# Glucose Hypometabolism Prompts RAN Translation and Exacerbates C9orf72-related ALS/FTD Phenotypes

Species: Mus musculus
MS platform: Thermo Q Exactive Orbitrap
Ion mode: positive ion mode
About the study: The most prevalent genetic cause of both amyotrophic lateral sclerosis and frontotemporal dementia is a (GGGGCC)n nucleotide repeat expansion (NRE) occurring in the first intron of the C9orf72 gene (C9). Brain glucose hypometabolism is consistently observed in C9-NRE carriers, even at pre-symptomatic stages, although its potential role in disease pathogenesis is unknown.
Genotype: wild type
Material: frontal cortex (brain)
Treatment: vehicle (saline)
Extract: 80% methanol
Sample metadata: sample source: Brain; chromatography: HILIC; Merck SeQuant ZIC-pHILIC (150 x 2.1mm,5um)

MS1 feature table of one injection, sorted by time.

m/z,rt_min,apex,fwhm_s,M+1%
175.111,5.74,4.1e4,29,-
242.011,5.74,3.5e4,10,-
440.069,5.74,3.3e4,17,-
283.073,5.74,3.0e4,8,-
227.102,5.74,2.8e4,10,-
172.111,5.74,2.7e4,26,-
104.070,5.76,3.9e5,13,-
170.096,5.76,3.7e5,24,15
189.138,5.76,4.5e4,29,-
208.990,5.76,3.9e4,45,-
243.144,5.76,3.7e4,10,-
180.044,5.76,3.7e4,12,-
192.101,5.76,3.0e4,5,-
197.128,5.76,2.7e4,18,-
87.044,5.78,5.4e4,21,-
169.133,5.78,4.5e4,24,-
249.137,5.78,4.3e4,37,-
322.908,5.78,4.2e4,24,-
127.050,5.78,3.9e4,64,-
114.081,5.78,3.6e4,15,-
175.143,5.78,3.2e4,8,-
442.067,5.78,2.6e4,13,-
218.147,5.80,7.5e4,12,-
218.123,5.80,3.5e4,8,-
139.017,5.80,3.0e4,51,-
130.122,5.85,5.0e5,19,8
208.096,5.85,1.2e5,12,-
231.144,5.85,3.6e4,21,-
162.008,5.85,3.3e4,20,-
163.123,5.87,9.6e4,24,-
219.136,5.87,6.2e4,13,-
381.161,5.87,5.8e4,8,-
188.106,5.87,5.1e4,19,-
169.096,5.87,5.0e4,37,-
159.064,5.87,4.5e4,9,-
106.049,5.87,3.2e4,48,-
144.982,5.89,4.3e5,46,-
146.980,5.89,2.0e5,43,-
366.150,5.89,1.4e5,9,-
349.060,5.89,4.3e4,18,-
311.145,5.89,4.2e4,11,-
311.021,5.89,4.1e4,20,-
470.990,5.89,2.8e4,15,-
119.060,5.89,2.5e4,29,-
339.139,5.89,2.5e4,9,-
186.123,5.91,1.2e5,70,-
325.152,5.91,1.2e5,10,-
268.088,5.91,7.5e4,15,-
323.137,5.91,7.4e4,8,-
160.169,5.91,5.2e4,23,-
290.042,5.91,4.2e4,14,-
284.170,5.91,3.8e4,14,-
251.113,5.91,3.7e4,8,-
181.133,5.91,3.4e4,24,-
158.110,5.91,3.1e4,6,-
126.074,5.91,2.7e4,26,-
199.107,5.91,2.7e4,32,-
186.112,5.91,2.5e4,24,-
216.170,5.93,2.0e5,11,12
90.091,5.93,6.9e4,83,-
154.122,5.93,4.6e4,31,-
384.070,5.93,3.7e4,18,-
253.092,5.93,3.2e4,9,-
83.063,5.93,2.9e4,17,-
148.096,5.95,2.8e5,15,6
196.107,5.95,2.6e5,11,11
479.190,5.95,1.6e5,10,17
268.131,5.95,1.2e5,9,-
134.081,5.95,1.2e5,11,-
126.091,5.95,1.1e5,26,-
275.074,5.95,8.0e4,10,-
268.118,5.95,6.9e4,18,-
255.133,5.95,5.4e4,14,-
208.093,5.95,4.5e4,6,-
226.081,5.95,3.9e4,11,-
232.060,5.95,3.5e4,8,-
168.137,5.95,3.0e4,29,-
168.101,5.95,2.8e4,34,-
117.065,5.95,2.7e4,32,-
153.076,5.95,2.6e4,33,-
570.991,5.95,2.6e4,5,-
162.112,5.95,2.5e4,18,-
125.070,5.98,2.8e5,58,-
250.050,5.98,2.7e5,10,-
371.031,5.98,1.1e5,8,-
247.110,5.98,9.9e4,11,-
146.153,5.98,9.4e4,36,-
113.034,5.98,7.7e4,10,-
533.108,5.98,7.1e4,11,-
210.079,5.98,5.6e4,10,-
245.076,5.98,4.9e4,11,-
242.151,5.98,4.6e4,15,-
477.174,5.98,4.5e4,9,-
239.138,5.98,4.2e4,27,-
268.091,5.98,4.1e4,13,-
267.057,5.98,3.8e4,9,-
519.112,5.98,3.7e4,6,-
623.085,5.98,3.4e4,6,-
204.122,5.98,3.4e4,28,-
357.211,5.98,3.4e4,14,-
